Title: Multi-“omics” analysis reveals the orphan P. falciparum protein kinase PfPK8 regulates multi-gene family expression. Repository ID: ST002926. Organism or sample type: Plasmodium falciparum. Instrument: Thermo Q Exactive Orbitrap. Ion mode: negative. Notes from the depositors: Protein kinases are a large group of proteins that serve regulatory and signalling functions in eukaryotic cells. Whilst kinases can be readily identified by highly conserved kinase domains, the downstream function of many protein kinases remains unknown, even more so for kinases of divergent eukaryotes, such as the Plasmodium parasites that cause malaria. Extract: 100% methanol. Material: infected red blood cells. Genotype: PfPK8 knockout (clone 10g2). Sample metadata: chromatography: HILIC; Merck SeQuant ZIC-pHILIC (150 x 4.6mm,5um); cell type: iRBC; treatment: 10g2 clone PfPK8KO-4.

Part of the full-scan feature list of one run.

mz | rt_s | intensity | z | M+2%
484.850 | 1577 | 2.9e6 | - | -
559.814 | 1577 | 2.2e6 | 1 | -
168.973 | 1577 | 2.1e6 | - | -
665.779 | 1577 | 2.0e6 | 1 | -
453.850 | 1577 | 1.5e6 | - | -
632.794 | 1577 | 1.5e6 | - | -
685.776 | 1577 | 1.4e6 | - | -
368.384 | 1577 | 1.3e6 | - | -
654.788 | 1577 | 7.9e5 | - | -
897.706 | 1577 | 6.7e5 | - | -
389.877 | 1577 | 6.6e5 | - | -
601.805 | 1577 | 5.1e5 | - | -
1036.654 | 1578 | 8.8e5 | - | -
296.921 | 1578 | 6.6e5 | - | -
696.777 | 1578 | 6.0e5 | - | -
100.978 | 1578 | 5.9e5 | - | -
188.917 | 1579 | 5.7e5 | - | -
122.957 | 1579 | 5.3e5 | - | -
204.913 | 1600 | 5.3e5 | 1 | 6
220.887 | 1614 | 7.8e5 | 1 | 13
160.949 | 1617 | 1.3e7 | 1 | 8
260.906 | 1617 | 1.2e6 | 1 | 13
298.862 | 1617 | 1.0e6 | 1 | 21
100.965 | 1617 | 7.9e5 | - | -
144.954 | 1617 | 4.9e5 | - | -
116.960 | 1618 | 2.1e7 | 1 | 8
236.861 | 1618 | 9.4e6 | 1 | 22
198.905 | 1618 | 4.0e6 | 1 | 16
374.773 | 1618 | 1.2e6 | 1 | 34
216.916 | 1618 | 1.1e6 | - | -
436.774 | 1618 | 1.0e6 | 1 | 40
254.872 | 1618 | 5.1e5 | - | -
430.740 | 1618 | 4.9e5 | - | -
154.915 | 1619 | 3.9e6 | 1 | 15
336.818 | 1619 | 2.1e6 | - | -
292.828 | 1619 | 1.4e6 | - | -
338.816 | 1619 | 6.7e5 | - | -
398.818 | 1620 | 5.5e5 | 1 | 31
293.176 | 1673 | 2.6e6 | 1 | 2
171.139 | 1675 | 5.9e5 | 1 | -
94.980 | 1681 | 1.4e6 | - | -
166.054 | 1682 | 1.0e6 | 1 | 5
114.936 | 1689 | 9.5e5 | - | -
277.145 | 1696 | 7.1e5 | - | -
225.161 | 1699 | 9.6e6 | - | -
514.327 | 1699 | 8.3e6 | - | -
788.545 | 1699 | 2.2e6 | 1 | -
863.566 | 1699 | 1.9e6 | 1 | 13
109.004 | 1699 | 1.3e6 | - | -
283.264 | 1700 | 7.7e6 | - | -
213.161 | 1700 | 3.7e6 | - | -
716.524 | 1700 | 1.8e6 | - | -
400.254 | 1700 | 9.5e5 | - | -
255.262 | 1700 | 6.5e5 | - | -
717.531 | 1703 | 7.3e5 | - | -
269.249 | 1703 | 6.8e5 | - | -
399.250 | 1704 | 3.7e6 | - | -
515.330 | 1704 | 2.1e6 | - | -
284.268 | 1704 | 1.5e6 | - | -
367.224 | 1704 | 8.1e5 | - | -
255.205 | 1704 | 7.4e5 | - | -
207.012 | 1704 | 6.4e5 | - | -
339.200 | 1704 | 5.0e5 | - | -
227.178 | 1705 | 1.2e6 | - | -
227.232 | 1705 | 8.0e5 | - | -
149.994 | 1705 | 8.0e5 | - | -
227.140 | 1705 | 4.9e5 | - | -
255.233 | 1706 | 5.2e7 | 1 | -
451.329 | 1706 | 2.7e7 | 1 | 5
325.184 | 1706 | 2.2e6 | - | -
281.249 | 1706 | 1.5e6 | - | -
226.165 | 1706 | 1.3e6 | - | -
143.083 | 1706 | 7.6e5 | - | -
439.329 | 1706 | 6.1e5 | 1 | -
677.497 | 1707 | 1.8e7 | - | -
740.500 | 1707 | 7.0e6 | - | -
114.936 | 1707 | 4.7e6 | - | -
744.555 | 1707 | 2.1e6 | - | -
227.225 | 1707 | 1.5e6 | - | -
488.309 | 1707 | 7.3e5 | - | -
280.237 | 1707 | 6.4e5 | - | -
312.172 | 1707 | 5.2e5 | - | -
311.235 | 1707 | 5.2e5 | - | -
227.171 | 1708 | 7.9e5 | - | -
255.197 | 1708 | 5.0e5 | - | -
116.934 | 1710 | 2.0e6 | - | -
135.945 | 1710 | 7.0e5 | - | -
227.177 | 1711 | 1.9e6 | - | -
255.204 | 1711 | 8.4e5 | - | -
513.329 | 1712 | 1.4e7 | - | -
678.500 | 1712 | 7.7e6 | 1 | -
199.170 | 1712 | 5.9e6 | 1 | -
279.233 | 1712 | 2.9e6 | - | -
741.503 | 1712 | 1.9e6 | 1 | -
212.075 | 1712 | 1.4e6 | - | -
369.251 | 1712 | 1.1e6 | 1 | -
489.304 | 1712 | 9.6e5 | - | -
467.324 | 1712 | 6.6e5 | - | -
255.269 | 1712 | 6.4e5 | - | -
123.902 | 1712 | 6.2e5 | - | -
763.504 | 1712 | 6.0e5 | - | -
326.188 | 1712 | 5.7e5 | - | -
213.186 | 1712 | 4.9e5 | - | -
227.202 | 1713 | 1.1e8 | 1 | 1
739.498 | 1713 | 1.6e7 | - | -
311.169 | 1713 | 2.8e6 | - | -
487.306 | 1713 | 2.6e6 | - | -
265.148 | 1713 | 1.3e6 | - | -
241.217 | 1713 | 1.2e6 | - | -
257.239 | 1713 | 9.7e5 | - | -
745.559 | 1713 | 9.5e5 | - | -
391.285 | 1713 | 6.8e5 | 1 | -
297.243 | 1713 | 5.4e5 | 1 | -
297.153 | 1714 | 9.5e5 | - | -
271.228 | 1714 | 5.9e5 | - | -
253.217 | 1715 | 5.6e5 | 1 | -
241.156 | 1715 | 1.7e6 | - | -
227.220 | 1715 | 1.1e6 | - | -
255.255 | 1715 | 5.8e5 | - | -
109.004 | 1756 | 9.5e5 | - | -
109.004 | 1759 | 9.5e5 | - | -
114.936 | 1760 | 1.4e6 | - | -
109.004 | 1768 | 9.8e5 | - | -
114.936 | 1769 | 1.4e6 | - | -
114.936 | 1791 | 1.2e6 | - | -
109.004 | 1812 | 1.2e6 | - | -
109.004 | 1873 | 1.3e6 | - | -
114.936 | 1888 | 1.0e6 | - | -
109.004 | 1898 | 1.3e6 | - | -
109.004 | 1914 | 1.4e6 | - | -
